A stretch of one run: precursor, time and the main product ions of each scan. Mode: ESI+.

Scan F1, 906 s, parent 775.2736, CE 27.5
91.952 5
167.057 7
184.074 100
185.077 5
225.044 9
226.044 5
227.041 4
239.096 14
240.097 8
241.094 5

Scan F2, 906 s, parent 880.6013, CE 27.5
86.097 32
91.949 15
91.955 8
146.982 100
184.074 19
607.567 28
629.547 41
674.815 7
753.544 27
812.612 21

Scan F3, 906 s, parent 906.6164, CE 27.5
86.097 39
91.949 16
91.955 13
146.982 100
563.451 8
633.581 27
655.565 69
695.664 8
779.562 39
838.622 25

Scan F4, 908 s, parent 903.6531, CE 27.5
86.097 23
91.950 9
146.982 15
184.074 11
399.883 3
652.602 100
667.927 3
768.876 3
776.595 62
835.670 18

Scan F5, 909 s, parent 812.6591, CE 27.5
86.097 34
91.951 4
95.086 4
146.982 100
184.074 53
469.272 4
607.567 20
628.596 6
629.552 25
753.559 9

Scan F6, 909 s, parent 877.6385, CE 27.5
86.097 25
91.950 3
146.982 16
184.074 25
185.078 3
586.591 2
604.602 2
626.587 100
750.580 62
809.653 14

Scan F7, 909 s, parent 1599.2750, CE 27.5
146.981 32
184.074 55
626.588 100
627.592 56
628.596 33
750.578 70
751.586 39
752.586 22
809.654 31
811.662 19

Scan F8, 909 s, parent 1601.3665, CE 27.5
146.982 9
184.074 100
185.078 7
626.591 10
627.592 8
628.593 7
750.582 13
751.586 10
752.584 7
1363.930 8

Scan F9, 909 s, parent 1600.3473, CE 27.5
146.982 11
184.074 100
626.584 31
627.592 17
750.580 29
751.583 19
752.585 7
809.655 9
810.658 8
812.636 7

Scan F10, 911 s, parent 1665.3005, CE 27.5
146.981 37
178.388 35
513.982 48
580.348 41
626.588 100
627.601 63
750.576 89
809.661 57
810.661 53
1189.296 54

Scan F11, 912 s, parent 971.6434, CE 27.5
86.097 32
91.950 38
128.855 15
146.982 25
390.777 17
652.601 100
776.590 64

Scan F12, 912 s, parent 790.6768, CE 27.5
86.097 4
184.074 100
185.078 4
186.079 3

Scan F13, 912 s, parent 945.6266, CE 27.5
86.097 32
91.949 14
91.955 14
116.913 6
146.983 20
318.841 7
626.587 100
750.578 57
809.652 16
836.878 7

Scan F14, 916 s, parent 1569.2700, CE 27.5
184.074 100
222.485 13
254.934 15
321.906 14
515.138 20
601.999 17
832.664 21
874.638 22
1126.398 18
1431.133 22

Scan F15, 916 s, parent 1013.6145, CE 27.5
86.097 15
91.951 67
309.282 15
420.717 16
626.584 100
654.552 21
750.579 97
779.460 18
809.648 49
1004.164 17

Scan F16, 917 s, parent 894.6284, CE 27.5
86.097 13
91.949 10
91.955 11
148.005 5
184.074 100
185.077 21
186.078 9
626.585 18
750.573 17
826.574 24

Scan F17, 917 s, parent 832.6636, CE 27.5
91.950 1
168.892 1
184.075 1
652.601 1
758.000 1
832.666 100

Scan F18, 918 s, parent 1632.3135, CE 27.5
238.094 33
583.004 39
596.983 42
640.584 37
763.560 100
764.576 60
766.069 39
1109.766 36
1391.854 44
1545.099 46

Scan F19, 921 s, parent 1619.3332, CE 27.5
207.221 21
245.114 23
264.268 40
393.615 20
626.592 100
627.592 55
636.724 23
750.579 97
751.582 52
866.411 28

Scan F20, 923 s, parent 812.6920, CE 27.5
86.097 13
91.952 9
146.982 33
184.074 100
185.078 4
264.269 8
265.273 7
607.567 5
629.555 8
753.551 3

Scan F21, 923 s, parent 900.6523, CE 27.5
73.979 20
100.897 18
203.787 19
311.010 21
643.464 23
832.668 100
880.685 23

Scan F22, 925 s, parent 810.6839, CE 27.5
86.097 29
91.954 6
146.982 29
184.074 100
252.269 5
264.269 43
282.280 4
626.584 8
627.593 71
751.584 25

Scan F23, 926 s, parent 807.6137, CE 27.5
91.054 24
91.953 45
184.074 100
387.290 69
388.293 48

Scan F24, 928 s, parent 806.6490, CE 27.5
91.954 1
184.074 2
387.290 2
420.327 1
626.584 1
806.651 100

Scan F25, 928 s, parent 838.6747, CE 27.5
86.097 29
91.952 9
146.982 100
184.074 50
317.769 5
464.372 4
633.583 14
655.569 28
779.574 11
838.677 75

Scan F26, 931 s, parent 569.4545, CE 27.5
91.948 11
91.954 12
116.996 7
220.076 7
244.145 9
255.298 7
384.131 8
512.384 18
513.392 20
569.456 100

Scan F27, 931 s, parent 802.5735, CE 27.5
86.097 3
91.952 8
167.981 11
184.074 100
185.078 17
185.992 6
186.079 4
402.683 3
495.710 3
802.568 28

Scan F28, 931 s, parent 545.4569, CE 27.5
91.952 22
219.102 7
330.193 6
521.676 6
545.458 100

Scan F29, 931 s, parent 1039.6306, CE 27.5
86.097 15
91.951 34
146.982 14
652.604 100
776.591 75
835.660 38

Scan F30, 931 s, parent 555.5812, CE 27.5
91.952 65
108.009 21
252.308 23
264.270 32
315.337 30
455.754 26
537.573 100

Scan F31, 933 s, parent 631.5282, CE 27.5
91.949 36
91.955 18
264.270 13
533.482 12
631.530 100

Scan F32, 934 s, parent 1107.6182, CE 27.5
79.873 14
86.096 15
91.951 60
152.923 16
652.604 91
776.598 100
835.668 37

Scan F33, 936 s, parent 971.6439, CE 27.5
76.971 6
86.097 18
91.951 21
101.956 5
146.982 8
219.176 9
361.275 12
652.603 100
776.596 50
835.667 14

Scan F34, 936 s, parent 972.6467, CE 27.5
76.084 14
86.096 19
91.952 58
95.965 14
146.982 40
403.203 16
467.745 16
653.609 100
777.593 49
836.665 25

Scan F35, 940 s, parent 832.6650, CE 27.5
61.995 11
91.954 39
126.024 14
184.074 100
413.146 17
626.055 15
649.523 19
779.605 17
783.207 15
832.663 84

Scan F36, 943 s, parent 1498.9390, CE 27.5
126.055 30
128.161 13
144.066 29
186.077 52
204.088 100
229.771 17
264.270 91
646.650 18
779.628 19

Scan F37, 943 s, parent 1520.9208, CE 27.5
131.503 8
136.848 7
178.805 8
192.455 7
220.291 8
297.853 7
655.697 9
1039.945 8
1189.337 8
1213.831 100

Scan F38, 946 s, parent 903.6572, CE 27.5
86.097 21
91.948 7
91.954 14
146.983 21
184.075 21
440.017 6
652.602 100
776.599 51
835.672 12
847.568 6

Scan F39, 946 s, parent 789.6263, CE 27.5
86.097 3
184.074 100
185.078 5

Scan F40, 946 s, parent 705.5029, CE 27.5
57.071 50
85.102 43
91.950 100
327.080 79
453.226 42
460.393 32
545.897 34
575.088 37
579.361 100
705.505 65

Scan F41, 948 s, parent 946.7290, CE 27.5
91.951 70
92.907 16
109.102 16
156.084 20
219.176 55
228.966 19
264.268 18
337.274 100
392.297 24

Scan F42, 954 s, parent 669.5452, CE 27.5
71.877 17
91.951 80
142.016 21
241.177 22
669.544 100

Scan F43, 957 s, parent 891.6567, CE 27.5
84.955 4
86.097 23
91.948 4
91.954 5
146.982 15
600.606 3
640.603 100
764.595 67
764.738 3
823.666 13

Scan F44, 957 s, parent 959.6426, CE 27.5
84.955 5
86.097 27
91.954 11
146.982 12
477.355 5
640.602 100
764.595 68
823.664 17

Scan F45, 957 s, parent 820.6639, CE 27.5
72.981 5
91.953 18
108.087 4
184.074 18
820.665 100

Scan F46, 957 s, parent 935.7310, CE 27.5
91.953 52
196.919 11
269.844 15
337.234 25
432.760 16
462.793 15
550.694 14
655.487 48
935.736 100

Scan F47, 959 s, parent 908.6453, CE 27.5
86.097 29
91.953 25
101.105 9
146.983 14
640.601 100
764.596 85
823.667 19

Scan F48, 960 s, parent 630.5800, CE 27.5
70.064 7
91.952 24
172.978 5
262.255 21
630.582 100

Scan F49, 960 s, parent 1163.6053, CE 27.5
86.097 15
91.949 36
91.955 23
422.121 15
640.606 73
703.436 17
764.599 100
823.663 60
904.034 16
972.828 17

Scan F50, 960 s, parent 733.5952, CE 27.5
91.949 45
91.954 60
106.846 28
115.026 27
173.071 29
175.191 35
175.979 32
184.074 95
212.859 31
733.593 100

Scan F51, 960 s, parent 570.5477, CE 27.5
57.071 69
69.070 75
71.086 86
81.070 79
85.102 50
91.949 59
95.086 86
109.102 53
166.956 41
570.549 100

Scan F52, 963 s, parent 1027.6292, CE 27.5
84.955 6
86.097 21
91.949 13
146.982 10
165.792 5
601.508 5
640.602 100
764.470 7
764.595 99
823.665 38

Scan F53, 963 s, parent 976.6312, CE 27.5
86.097 17
91.951 100
204.847 22
222.235 20
401.439 23
640.600 85
764.591 65
771.220 21
823.672 31

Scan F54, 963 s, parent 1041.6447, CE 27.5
86.097 28
91.953 64
146.982 19
199.201 16
640.601 77
657.627 17
764.596 100
823.660 37

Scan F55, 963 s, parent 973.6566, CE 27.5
86.097 31
91.952 81
204.777 18
227.151 16
309.282 21
429.065 17
487.436 19
520.815 17
640.603 100
764.590 57

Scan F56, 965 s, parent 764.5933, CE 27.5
91.949 40
91.954 32
96.882 22
146.983 28
303.371 23
640.602 100
764.598 28

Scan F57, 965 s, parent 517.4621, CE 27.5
57.070 9
91.952 14
110.050 7
139.990 5
191.109 8
247.171 7
292.067 6
489.486 7
517.464 100

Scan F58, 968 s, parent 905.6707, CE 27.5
86.097 14
91.952 37
117.890 9
184.074 100
185.078 10
526.695 8
640.603 47
684.589 8
759.934 9
764.595 38

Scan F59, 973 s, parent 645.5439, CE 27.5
57.070 4
61.015 4
63.941 3
72.971 4
86.063 4
91.952 19
148.992 4
450.516 5
645.544 100

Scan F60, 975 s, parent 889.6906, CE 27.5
91.950 46
103.087 13
466.474 16
546.053 15
581.390 13
609.447 35
821.662 46
889.695 100

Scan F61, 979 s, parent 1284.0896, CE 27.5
91.949 7
91.955 4
109.102 4
183.175 5
439.379 28
461.362 25
645.544 51
661.540 100
692.801 3
1019.290 3

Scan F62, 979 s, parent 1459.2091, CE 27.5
462.491 3
681.501 3
820.666 87
821.670 100
1005.638 3

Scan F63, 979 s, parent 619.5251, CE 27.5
91.950 8
91.955 5
250.254 9
252.269 13
253.273 8
264.270 100
265.273 81
282.280 19
283.283 15
619.530 27

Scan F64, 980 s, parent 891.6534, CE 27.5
86.097 22
91.952 50
146.983 15
159.974 12
181.910 12
356.672 12
485.772 14
640.603 100
716.976 13
764.598 78

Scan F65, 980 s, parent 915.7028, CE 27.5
91.950 77
615.855 24
635.462 41
915.695 100

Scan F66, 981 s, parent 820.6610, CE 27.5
91.951 5
124.013 1
184.075 2
198.945 1
349.194 1
541.003 1
820.667 100

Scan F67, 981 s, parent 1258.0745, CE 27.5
91.949 31
439.380 18
440.382 16
461.363 31
462.366 22
467.687 14
619.540 18
620.537 28
661.540 94
662.542 100

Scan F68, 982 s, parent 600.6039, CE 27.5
59.059 8
64.963 7
78.951 8
91.953 36
106.908 9
264.270 100
268.179 10
274.029 10
565.677 10

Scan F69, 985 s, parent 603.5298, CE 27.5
91.952 71
232.203 23
501.030 21
525.297 22
536.903 22
603.535 100

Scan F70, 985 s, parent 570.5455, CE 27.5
57.071 87
71.086 60
81.070 40
83.086 31
85.102 48
91.952 100
95.086 48
265.993 34
517.717 31
570.554 82

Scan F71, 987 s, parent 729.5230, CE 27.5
84.031 6
90.977 13
91.954 19
439.378 31
461.361 25
529.562 6
661.539 100

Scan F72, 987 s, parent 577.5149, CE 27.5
58.999 5
61.024 5
91.948 11
91.954 16
95.086 5
149.180 6
173.836 7
306.797 7
577.519 100

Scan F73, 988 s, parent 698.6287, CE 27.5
60.056 46
60.081 100
82.998 13
91.951 70

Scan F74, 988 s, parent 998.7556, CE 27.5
83.032 24
91.949 94
91.955 52
219.176 37
389.307 100
507.244 34

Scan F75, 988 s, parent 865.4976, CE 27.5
90.977 43
91.949 100
91.955 63
158.965 53
195.938 35
322.812 34
378.439 39
396.916 36
674.286 39
810.187 41

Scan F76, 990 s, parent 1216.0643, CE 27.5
91.950 22
129.998 6
141.876 6
195.145 6
236.092 6
439.379 12
461.361 16
577.521 45
617.420 6
661.539 100

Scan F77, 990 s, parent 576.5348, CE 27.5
55.026 13
55.191 12
62.782 14
74.606 15
91.952 100
98.284 14
135.513 15

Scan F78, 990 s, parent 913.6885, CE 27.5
74.089 23
91.949 79
91.955 54
194.078 29
275.786 32
317.212 49
391.372 29
651.884 31
913.683 100

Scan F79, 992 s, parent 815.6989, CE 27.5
86.097 4
184.074 100

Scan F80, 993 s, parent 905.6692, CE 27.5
86.097 22
91.952 46
146.982 24
184.074 91
279.264 11
344.090 12
654.618 100
778.606 75
837.682 13

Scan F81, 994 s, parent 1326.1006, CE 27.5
91.951 13
383.316 6
405.302 6
439.379 10
461.361 10
465.397 6
543.438 6
661.543 53
687.556 100
1155.357 5

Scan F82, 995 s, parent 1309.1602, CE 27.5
661.541 9
670.613 100

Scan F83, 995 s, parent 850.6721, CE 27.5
91.953 7
94.906 3
98.028 4
106.929 4
117.921 4
184.074 48
309.157 4
487.164 4
822.350 5
850.678 100

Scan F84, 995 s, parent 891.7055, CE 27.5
63.921 26
91.952 36
361.441 28
388.756 31
448.755 29
466.441 29
640.600 65
705.988 30
764.591 45
891.700 100

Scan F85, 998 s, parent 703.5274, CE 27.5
52.948 20
54.044 24
73.879 23
91.951 100
127.852 23
184.074 37
203.988 27
662.539 61

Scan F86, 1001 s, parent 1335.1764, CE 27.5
264.318 5
433.330 7
513.394 5
519.443 6
547.097 5
644.598 100
670.614 46
687.548 7
713.571 64
1058.391 6

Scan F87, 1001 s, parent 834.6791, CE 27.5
91.948 4
91.954 8
151.005 3
155.997 3
168.053 3
184.074 18
200.860 2
526.651 3
834.683 100

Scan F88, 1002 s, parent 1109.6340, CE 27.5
86.097 27
91.954 24
146.983 12
165.021 10
310.979 9
654.618 92
766.071 10
778.613 100
837.683 46
838.445 10

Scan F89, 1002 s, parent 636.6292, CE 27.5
60.045 89
78.895 35
78.963 36
91.948 65
91.953 75
282.281 84
300.291 100
411.230 36
534.308 39
636.623 87

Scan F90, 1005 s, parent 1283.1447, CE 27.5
91.953 36
146.192 9
196.094 9
366.747 11
588.146 11
610.525 12
644.600 100
654.624 15
655.621 13
661.542 15

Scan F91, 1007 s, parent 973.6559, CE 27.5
71.073 3
86.097 17
91.951 11
146.982 15
654.618 100
763.951 3
778.473 4
778.610 63
837.684 16
851.851 2

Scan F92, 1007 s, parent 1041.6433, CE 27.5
86.097 18
89.060 4
91.951 15
146.982 14
359.133 3
654.512 4
654.619 100
778.471 5
778.611 94
837.682 42

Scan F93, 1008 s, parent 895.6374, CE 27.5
86.097 30
91.951 39
146.982 12
184.075 12
312.352 7
614.607 7
654.619 100
659.027 7
778.612 70
837.679 20

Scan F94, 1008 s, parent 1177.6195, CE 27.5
86.097 20
91.949 34
91.955 26
252.173 11
307.027 11
654.620 100
778.610 97
837.693 63
1097.529 16

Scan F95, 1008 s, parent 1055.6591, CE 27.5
86.097 25
91.953 43
146.982 12
237.793 13
442.004 13
615.566 11
654.619 100
778.606 82
799.642 13
837.681 38

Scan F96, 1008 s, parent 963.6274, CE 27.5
86.097 22
91.949 44
146.983 14
184.075 36
196.135 14
654.621 100
778.612 75
837.683 21

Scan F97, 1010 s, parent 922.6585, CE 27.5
86.097 28
91.953 30
129.018 9
146.983 13
184.074 18
587.606 8
654.620 100
778.610 71
837.680 25
854.593 9

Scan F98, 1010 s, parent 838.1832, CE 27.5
86.097 38
91.951 9
146.982 31
519.299 2
614.620 3
654.618 100
655.623 36
778.611 32
779.617 14

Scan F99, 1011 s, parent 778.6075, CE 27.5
91.952 65
146.983 62
184.074 35
303.364 17
654.621 100
660.627 20

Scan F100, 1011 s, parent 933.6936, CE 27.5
68.069 42
91.949 100
91.972 44
92.046 37
94.897 38
253.046 56
257.016 45
335.896 44
524.270 51

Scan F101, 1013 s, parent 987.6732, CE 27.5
91.948 23
91.954 32
184.075 25
206.001 14
294.828 14
495.353 13
601.906 16
654.618 100
712.210 16
778.614 64

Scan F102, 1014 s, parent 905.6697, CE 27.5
86.097 26
91.947 2
91.953 4
146.982 16
184.074 13
614.625 3
632.636 3
654.618 100
778.611 66
837.688 14

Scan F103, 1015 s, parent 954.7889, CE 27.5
91.950 100
137.914 32
157.168 29
277.775 31
548.911 34
613.304 41

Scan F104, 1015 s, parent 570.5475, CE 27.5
57.070 48
71.086 62
81.070 52
83.086 46
91.948 72
91.954 65
95.086 100
133.087 45
157.140 40
570.550 88

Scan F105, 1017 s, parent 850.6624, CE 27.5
71.086 71
85.101 29
86.097 78
91.948 46
91.953 80
146.982 100
184.074 98
275.259 27
791.586 60
850.654 60

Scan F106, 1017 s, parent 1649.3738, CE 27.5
522.930 11
654.615 100
655.624 60
778.605 61
779.611 48
834.677 13
835.679 15
837.688 37
838.694 17
1231.597 12

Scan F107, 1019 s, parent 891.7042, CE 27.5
91.950 21
91.956 10
184.074 11
236.993 8
291.192 12
409.747 9
609.448 14
611.462 14
613.485 10
891.709 100

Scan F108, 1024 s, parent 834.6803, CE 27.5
91.949 1
91.955 1
134.015 1
184.074 2
212.239 1
497.072 1
688.377 1
692.180 1
779.670 1
834.683 100

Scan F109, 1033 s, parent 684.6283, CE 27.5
50.909 4
58.992 6
61.083 7
91.948 10
91.954 16
92.059 7
306.337 7
667.208 7
684.631 100

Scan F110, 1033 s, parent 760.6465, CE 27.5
57.070 4
86.097 4
91.949 6
91.954 6
95.086 4
127.112 3
184.074 100
185.078 3
463.379 12
599.506 4

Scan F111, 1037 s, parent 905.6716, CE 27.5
86.097 32
91.949 39
146.982 17
184.074 17
249.785 13
654.618 100
677.253 14
778.603 70
837.681 18

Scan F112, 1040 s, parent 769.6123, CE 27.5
91.953 12
158.187 3
175.941 3
184.076 3
218.202 3
266.733 3
427.518 3
467.462 3
581.865 3
769.613 100

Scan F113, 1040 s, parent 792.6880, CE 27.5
91.950 11
184.075 12
206.949 12
233.118 100
306.374 11
320.718 12
477.339 20
477.755 10
504.522 11
695.780 13

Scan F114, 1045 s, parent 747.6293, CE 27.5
53.895 20
91.949 69
181.844 33
233.119 100
638.586 30

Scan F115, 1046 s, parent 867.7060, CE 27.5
91.949 33
91.954 39
107.057 16
174.034 17
184.074 100
245.929 19
355.436 17
425.022 17
497.832 22
867.697 65

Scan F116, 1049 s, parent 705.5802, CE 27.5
72.052 15
86.923 16
91.953 61
113.893 18
566.450 24
651.811 18
705.583 100

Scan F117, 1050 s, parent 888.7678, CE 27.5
91.949 100
175.190 23
336.106 24
348.794 27
384.422 26
503.957 26
556.613 26
611.814 24
663.295 28

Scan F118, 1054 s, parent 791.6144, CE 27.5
91.954 100
184.074 64
327.880 31
759.549 35
791.608 40

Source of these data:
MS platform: Thermo Q Exactive Orbitrap
Study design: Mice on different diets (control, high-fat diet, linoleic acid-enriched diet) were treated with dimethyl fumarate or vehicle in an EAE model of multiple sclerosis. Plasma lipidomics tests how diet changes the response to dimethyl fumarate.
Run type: pooled QC
This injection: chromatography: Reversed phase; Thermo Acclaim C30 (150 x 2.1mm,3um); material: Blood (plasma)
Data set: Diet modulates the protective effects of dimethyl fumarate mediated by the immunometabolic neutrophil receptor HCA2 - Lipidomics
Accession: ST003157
